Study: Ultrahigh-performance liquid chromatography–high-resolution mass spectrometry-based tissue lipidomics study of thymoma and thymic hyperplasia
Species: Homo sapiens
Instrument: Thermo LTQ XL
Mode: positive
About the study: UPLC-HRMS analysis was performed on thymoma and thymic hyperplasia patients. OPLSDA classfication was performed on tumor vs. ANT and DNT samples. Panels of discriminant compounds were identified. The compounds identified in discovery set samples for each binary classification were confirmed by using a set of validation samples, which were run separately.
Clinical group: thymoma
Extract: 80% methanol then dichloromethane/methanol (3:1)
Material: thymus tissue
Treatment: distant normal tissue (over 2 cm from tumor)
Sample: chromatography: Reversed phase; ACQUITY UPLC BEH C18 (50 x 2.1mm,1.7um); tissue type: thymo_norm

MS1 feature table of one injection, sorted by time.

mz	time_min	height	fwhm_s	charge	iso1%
608.632	15.25	7.6e3	7	1	44
385.358	15.25	7.5e3	22	-	-
799.862	15.25	4.8e3	19	-	-
902.779	15.25	4.6e3	18	1	66
950.801	15.25	4.6e3	20	-	-
294.982	15.25	4.4e3	92	-	-
679.707	15.27	1.2e4	5	1	39
139.058	15.27	4.8e3	23	-	-
689.568	15.28	6.8e3	15	-	-
648.561	15.28	4.7e3	30	-	-
918.720	15.28	4.5e3	19	-	-
904.794	15.28	4.2e3	6	-	-
330.264	15.28	3.8e3	6	-	-
791.561	15.28	3.1e3	12	-	-
189.097	15.30	2.4e4	90	-	-
384.364	15.30	9.2e3	12	-	-
853.724	15.30	3.9e3	14	-	-
939.766	15.30	3.8e3	8	-	-
936.813	15.30	3.7e3	10	-	-
715.583	15.32	3.1e4	8	1	48
731.557	15.32	2.2e4	8	1	45
848.288	15.32	9.2e3	14	-	-
1098.923	15.32	6.5e3	8	1	65
429.505	15.32	6.2e3	7	-	-
812.674	15.32	5.8e3	10	-	-
754.655	15.32	5.8e3	25	-	-
799.850	15.32	4.7e3	21	-	-
822.717	15.32	4.3e3	41	-	-
128.070	15.32	4.0e3	30	-	-
812.732	15.32	3.6e3	13	-	-
178.159	15.32	3.3e3	9	-	-
186.149	15.32	3.3e3	17	-	-
741.599	15.33	2.2e4	8	1	44
863.752	15.33	2.0e4	36	-	-
757.573	15.33	1.5e4	11	1	47
251.144	15.33	1.4e4	123	-	-
835.720	15.33	6.9e3	13	-	-
841.689	15.33	4.9e3	21	-	-
879.744	15.33	4.4e3	24	-	-
283.019	15.33	3.8e3	6	-	-
384.377	15.33	3.7e3	17	-	-
250.972	15.33	3.4e3	17	-	-
593.597	15.33	3.4e3	9	-	-
158.081	15.33	3.3e3	12	-	-
887.751	15.35	1.8e4	33	-	-
836.732	15.35	1.7e4	36	1	58
503.976	15.35	9.3e3	7	2	47
870.722	15.35	6.5e3	33	-	-
339.338	15.35	5.6e3	10	-	-
714.651	15.35	5.0e3	11	-	-
846.695	15.35	4.4e3	11	-	-
1124.941	15.35	4.0e3	12	1	77
146.081	15.35	3.8e3	22	-	-
453.387	15.35	3.8e3	27	-	-
934.697	15.35	3.8e3	11	-	-
139.050	15.35	3.6e3	64	-	-
867.704	15.37	8.3e3	30	1	79
280.264	15.37	6.4e3	85	-	-
917.729	15.37	4.8e3	11	-	-
877.767	15.37	3.3e3	19	-	-
865.768	15.38	2.6e4	40	1	26
384.337	15.38	2.3e4	22	1	31
894.722	15.38	1.2e4	31	-	-
767.614	15.38	1.0e4	14	-	-
806.685	15.38	9.7e3	12	-	-
632.632	15.38	8.8e3	5	-	-
780.670	15.38	8.6e3	44	-	-
695.703	15.38	8.3e3	5	1	52
672.626	15.38	7.6e3	5	1	39
980.277	15.38	5.1e3	14	-	-
157.134	15.38	3.3e3	8	-	-
862.749	15.40	3.6e4	35	-	-
846.291	15.40	1.5e4	19	1	58
793.629	15.40	8.4e3	13	1	61
237.112	15.40	4.8e3	12	-	-
833.706	15.40	4.1e3	10	-	-
116.081	15.40	3.7e3	18	-	-
199.967	15.41	8.3e3	10	-	-
809.604	15.41	8.0e3	14	1	58
981.278	15.41	5.3e3	12	-	-
429.431	15.41	3.7e3	23	-	-
886.697	15.41	3.6e3	8	-	-
811.720	15.41	3.3e3	15	-	-
921.751	15.43	1.3e4	37	-	-
909.693	15.43	1.0e4	19	1	64
384.369	15.43	9.3e3	9	-	-
783.589	15.43	8.1e3	15	1	75
705.543	15.43	4.8e3	21	-	-
966.403	15.43	4.6e3	31	-	-
384.315	15.43	4.4e3	21	-	-
883.677	15.43	4.2e3	22	-	-
897.741	15.43	3.9e3	18	-	-
690.571	15.43	3.5e3	13	-	-
773.274	15.43	3.4e3	27	-	-
428.392	15.43	3.2e3	16	-	-
101.868	15.43	3.1e3	11	-	-
942.811	15.45	2.9e4	19	1	59
893.719	15.45	1.9e4	25	-	-
919.736	15.45	1.7e4	16	1	50
838.749	15.45	1.3e4	20	1	48
385.341	15.45	6.9e3	25	-	-
764.659	15.45	6.8e3	16	-	-
931.790	15.45	6.1e3	6	-	-
429.516	15.45	5.7e3	8	-	-
830.661	15.45	5.5e3	7	1	48
768.618	15.45	5.1e3	17	-	-
936.712	15.45	3.9e3	22	-	-
174.055	15.45	3.6e3	16	-	-
843.728	15.46	1.1e4	15	1	60
429.393	15.46	1.0e4	21	-	-
885.694	15.46	6.1e3	25	-	-
782.687	15.46	4.9e3	5	-	-
133.105	15.46	4.8e3	110	-	-
124.039	15.46	4.0e3	65	-	-
792.695	15.48	5.6e3	16	-	-
876.765	15.48	4.7e3	56	-	-
819.646	15.48	4.1e3	14	-	-
807.689	15.48	4.0e3	56	-	-
835.621	15.48	4.0e3	12	-	-
838.692	15.48	3.3e3	10	-	-
814.691	15.50	4.0e4	14	-	-
842.722	15.50	1.0e4	11	-	-
960.822	15.50	5.5e3	68	-	-
881.759	15.50	5.5e3	15	-	-
698.628	15.50	4.7e3	18	-	-
229.199	15.50	4.6e3	96	-	-
125.071	15.50	4.4e3	56	-	-
115.086	15.50	4.3e3	7	-	-
936.818	15.50	3.7e3	9	1	80
117.146	15.50	3.2e3	23	-	-
724.644	15.51	9.4e3	14	1	41
324.217	15.51	8.1e3	76	-	-
937.725	15.51	6.8e3	35	-	-
328.284	15.51	4.0e3	19	-	-
946.832	15.51	3.9e3	13	-	-
858.717	15.51	3.5e3	12	-	-
895.735	15.53	2.5e4	35	1	62
912.712	15.53	5.9e3	43	-	-
307.055	15.53	3.5e3	40	-	-
488.393	15.53	3.4e3	13	-	-
113.071	15.53	3.0e3	8	-	-
750.659	15.54	1.8e4	9	1	47
778.691	15.54	8.4e3	9	1	51
178.159	15.54	3.8e3	13	-	-
318.943	15.54	3.8e3	71	-	-
401.410	15.54	3.1e3	9	-	-
922.751	15.56	7.7e3	19	-	-
935.709	15.56	6.8e3	23	-	-
171.067	15.56	3.8e3	50	-	-
161.071	15.56	3.8e3	66	-	-
426.321	15.56	3.7e3	33	-	-
158.964	15.56	3.6e3	23	-	-
429.378	15.56	3.5e3	13	-	-
429.385	15.56	3.4e3	13	-	-
384.362	15.58	1.4e4	8	-	-
911.708	15.58	1.2e4	28	-	-
869.719	15.58	1.0e4	34	-	-
776.675	15.58	9.7e3	13	1	50
878.780	15.58	5.5e3	27	-	-
384.310	15.58	4.8e3	40	-	-
408.335	15.58	3.8e3	11	-	-
116.081	15.58	3.6e3	24	-	-
959.807	15.58	3.2e3	13	-	-
904.793	15.59	5.6e3	17	-	-
393.290	15.59	5.3e3	39	-	-
429.511	15.59	5.1e3	12	-	-
652.659	15.59	5.0e3	10	-	-
445.400	15.59	4.4e3	28	-	-
850.748	15.59	3.4e3	42	-	-
330.264	15.59	3.1e3	15	-	-
962.837	15.61	3.7e3	13	-	-
102.130	15.63	9.2e3	3	-	-
802.692	15.63	5.7e3	6	-	-
385.364	15.63	4.2e3	15	-	-
145.017	15.63	4.2e3	13	-	-
384.391	15.63	3.9e3	12	-	-
664.659	15.63	3.6e3	15	-	-
139.123	15.63	3.3e3	15	-	-
879.746	15.63	3.2e3	11	-	-
212.149	15.63	3.0e3	9	-	-
384.336	15.64	2.7e4	27	-	-
429.392	15.64	1.2e4	17	-	-
814.705	15.64	7.2e3	4	-	-
385.362	15.64	6.0e3	55	-	-
384.377	15.64	4.8e3	13	-	-
879.781	15.64	3.0e3	10	-	-
198.094	15.66	1.0e4	4	-	-
936.824	15.66	5.5e3	26	-	-
887.709	15.66	3.6e3	6	-	-
193.974	15.66	3.5e3	48	-	-
920.309	15.68	1.9e4	17	1	68
840.706	15.68	1.9e4	15	1	45
457.399	15.68	7.0e3	29	-	-
840.765	15.68	6.5e3	6	-	-
717.599	15.68	6.2e3	11	-	-
301.126	15.68	5.9e3	37	-	-
384.319	15.68	5.1e3	14	-	-
800.747	15.68	4.5e3	18	-	-
302.306	15.68	3.8e3	23	-	-
961.827	15.68	3.5e3	16	-	-
404.313	15.68	3.0e3	18	-	-
866.780	15.69	3.1e4	17	1	50
892.738	15.69	2.3e4	15	1	51
897.751	15.69	1.8e4	15	-	-
743.615	15.69	1.7e4	11	1	60
198.096	15.69	1.1e4	4	-	-
871.735	15.69	7.8e3	8	1	62
471.415	15.69	4.6e3	48	-	-
1055.297	15.69	4.1e3	14	1	83
894.762	15.69	3.8e3	9	-	-
782.685	15.69	3.6e3	9	-	-
194.118	15.69	3.4e3	54	-	-
759.589	15.71	1.0e4	9	1	39
923.766	15.71	8.9e3	14	1	93
914.728	15.71	5.2e3	21	-	-
384.385	15.71	4.6e3	35	-	-
948.852	15.71	4.5e3	13	-	-
636.663	15.71	4.2e3	4	-	-
194.060	15.71	3.8e3	51	-	-
924.305	15.71	3.6e3	14	-	-
171.992	15.71	3.4e3	11	-	-
733.572	15.72	3.9e3	11	-	-
618.498	15.72	3.7e3	29	-	-
131.117	15.72	3.2e3	13	-	-
785.604	15.74	2.3e4	8	1	50
946.842	15.74	1.6e4	16	-	-
866.722	15.74	1.3e4	19	1	61
130.086	15.74	9.1e3	19	-	-
898.764	15.74	8.8e3	8	-	-
384.370	15.74	8.3e3	12	-	-
338.323	15.74	5.9e3	16	-	-
429.379	15.74	3.1e3	6	-	-
769.630	15.76	3.5e4	7	1	51
811.620	15.76	2.1e4	11	1	43
795.646	15.76	2.1e4	12	1	55
945.829	15.76	1.5e4	36	-	-
429.396	15.76	9.1e3	8	-	-
913.725	15.76	8.8e3	17	-	-
808.701	15.76	7.5e3	13	1	69
429.372	15.76	7.3e3	13	-	-
117.102	15.76	3.8e3	19	-	-
188.128	15.76	3.7e3	7	-	-
197.027	15.76	3.6e3	22	-	-
1152.969	15.76	3.4e3	6	-	-
186.149	15.76	3.1e3	13	-	-
241.604	15.76	3.1e3	14	-	-
834.717	15.77	1.2e4	8	1	65
384.309	15.77	4.9e3	11	-	-
429.341	15.77	4.7e3	11	-	-
939.739	15.77	4.5e3	14	-	-
1153.971	15.77	4.1e3	7	-	-
151.096	15.77	4.0e3	14	-	-
387.356	15.77	4.0e3	31	-	-
228.990	15.77	3.5e3	26	-	-
389.396	15.77	3.1e3	16	-	-
767.683	15.79	1.3e4	19	-	-
205.086	15.79	1.0e4	71	-	-
861.736	15.79	3.7e3	14	-	-
118.122	15.79	3.6e3	9	-	-
821.661	15.81	3.2e4	7	1	45
837.635	15.81	2.2e4	9	1	54
198.095	15.81	1.3e4	12	-	-
141.113	15.81	6.9e3	47	-	-
840.717	15.81	6.8e3	8	-	-
429.515	15.81	5.6e3	14	-	-
109.076	15.81	4.7e3	27	-	-
938.729	15.81	4.0e3	41	-	-
355.368	15.81	3.2e3	22	-	-
918.753	15.82	1.9e4	14	-	-
947.846	15.82	9.8e3	16	-	-
460.268	15.82	4.4e3	63	-	-
455.419	15.82	4.3e3	14	-	-
887.706	15.82	3.9e3	5	-	-
312.363	15.82	3.6e3	27	-	-
522.597	15.82	3.3e3	13	-	-
847.758	15.82	3.0e3	7	-	-
898.753	15.84	9.9e3	16	-	-
434.323	15.84	6.9e3	112	-	-
142.026	15.84	3.2e3	8	-	-
135.003	15.84	3.2e3	13	-	-
384.326	15.85	8.6e3	28	-	-
839.644	15.85	4.0e3	11	-	-
338.334	15.87	9.9e3	17	-	-
384.372	15.87	9.1e3	16	-	-
180.102	15.87	5.8e3	20	-	-
847.677	15.89	1.5e4	11	1	61
863.651	15.89	1.3e4	13	1	58
872.759	15.89	7.1e3	10	-	-
384.356	15.90	2.9e4	97	1	25
944.826	15.90	2.0e4	39	-	-
889.666	15.90	1.4e4	13	1	67
429.418	15.90	1.1e4	42	-	-
385.342	15.90	9.2e3	20	-	-
726.661	15.90	6.2e3	18	1	48
906.810	15.90	5.5e3	13	-	-
296.186	15.90	3.3e3	28	-	-
384.363	15.92	1.6e4	6	-	-
919.756	15.92	9.4e3	17	1	37
102.130	15.92	8.7e3	6	-	-
885.673	15.92	7.9e3	12	-	-
121.125	15.92	6.5e3	6	-	-
912.764	15.92	4.8e3	15	-	-
910.769	15.92	4.5e3	5	-	-
294.982	15.92	4.0e3	21	-	-
428.390	15.92	3.8e3	9	-	-
296.259	15.92	3.2e3	21	-	-
908.748	15.94	2.3e4	14	1	75
752.675	15.94	1.9e4	17	1	50
873.693	15.94	1.5e4	14	1	77
152.070	15.94	7.8e3	8	-	-
429.374	15.94	6.8e3	10	-	-
904.793	15.94	4.8e3	13	-	-
256.264	15.94	4.8e3	42	-	-
444.423	15.94	3.6e3	37	-	-
151.036	15.94	3.5e3	16	-	-
146.081	15.94	3.3e3	12	-	-
790.560	15.94	3.1e3	28	-	-
915.683	15.95	3.8e4	10	1	57
899.708	15.95	3.7e4	10	1	69
944.768	15.95	2.2e4	9	1	55
779.694	15.95	1.2e4	16	-	-
199.968	15.95	9.2e3	8	-	-
886.689	15.95	4.2e3	9	-	-
776.747	15.95	4.2e3	12	-	-
994.328	15.97	2.0e4	12	1	98
804.706	15.97	1.5e4	17	1	45
284.295	15.97	6.0e3	10	-	-
1128.314	15.97	5.1e3	11	1	98
972.808	15.97	5.1e3	7	1	85
802.765	15.98	1.6e4	8	1	69
1130.316	15.98	5.8e3	10	-	-
224.957	15.98	5.0e3	27	-	-
384.375	15.98	4.4e3	10	-	-
810.720	15.98	4.0e3	12	-	-
783.651	15.98	3.0e3	6	-	-
485.467	16.00	2.4e4	85	-	-
830.722	16.00	1.1e4	15	1	59
338.323	16.00	5.7e3	12	-	-
168.123	16.00	5.3e3	17	-	-
847.820	16.00	5.1e3	10	1	78
109.076	16.00	5.0e3	14	-	-
250.972	16.00	4.9e3	14	-	-
894.719	16.00	4.6e3	8	-	-
117.102	16.00	3.8e3	17	-	-
886.676	16.00	3.8e3	15	-	-
118.122	16.00	3.5e3	8	-	-
833.743	16.00	3.3e3	11	-	-
300.202	16.00	3.3e3	5	-	-
894.810	16.02	3.2e4	11	1	58
429.423	16.02	6.8e3	8	-	-
910.753	16.02	6.3e3	14	-	-
900.769	16.02	4.6e3	8	-	-
859.755	16.02	3.8e3	11	-	-
158.964	16.02	3.3e3	10	-	-
828.780	16.02	3.2e3	8	-	-
998.324	16.02	3.2e3	8	-	-
778.691	16.03	1.8e4	23	-	-
922.842	16.03	1.3e4	8	1	54
236.113	16.03	1.0e4	63	-	-
898.776	16.03	6.3e3	11	-	-
868.793	16.03	5.3e3	10	-	-
284.332	16.03	4.4e3	53	-	-
139.050	16.03	4.3e3	7	-	-
404.313	16.03	3.8e3	15	-	-
1131.317	16.03	3.6e3	9	-	-
429.434	16.03	3.3e3	17	-	-
948.859	16.05	7.1e3	8	-	-
899.762	16.05	5.0e3	17	-	-
807.725	16.05	3.9e3	14	-	-
172.064	16.05	3.2e3	5	-	-
445.399	16.05	3.1e3	10	-	-
771.646	16.07	2.1e4	6	1	55
787.620	16.07	1.2e4	6	1	53
857.741	16.07	6.8e3	12	-	-
884.771	16.07	5.0e3	9	-	-
761.604	16.07	3.8e3	7	-	-
102.132	16.07	3.8e3	7	-	-
139.058	16.07	3.4e3	38	-	-
137.046	16.08	2.2e4	18	-	-
950.806	16.08	4.0e3	11	-	-
480.416	16.08	3.6e3	20	-	-
675.676	16.08	3.5e3	23	-	-
797.663	16.10	3.8e4	8	1	63
813.637	16.10	2.6e4	7	1	50
941.697	16.10	1.2e4	6	1	32
836.733	16.10	9.1e3	9	1	57
745.631	16.10	7.1e3	7	-	-
925.723	16.10	6.4e3	10	-	-
1154.988	16.10	4.8e3	6	1	71
117.146	16.10	4.0e3	5	-	-
883.725	16.10	3.6e3	16	-	-
239.148	16.10	3.0e3	23	-	-
839.652	16.11	3.6e4	8	1	57
856.738	16.11	9.0e3	19	-	-
1185.037	16.11	6.2e3	14	-	-
128.070	16.11	3.6e3	18	-	-
795.713	16.13	1.2e4	11	-	-
882.751	16.13	8.2e3	17	1	62
1181.002	16.13	7.3e3	8	1	68
895.829	16.13	7.0e3	16	-	-
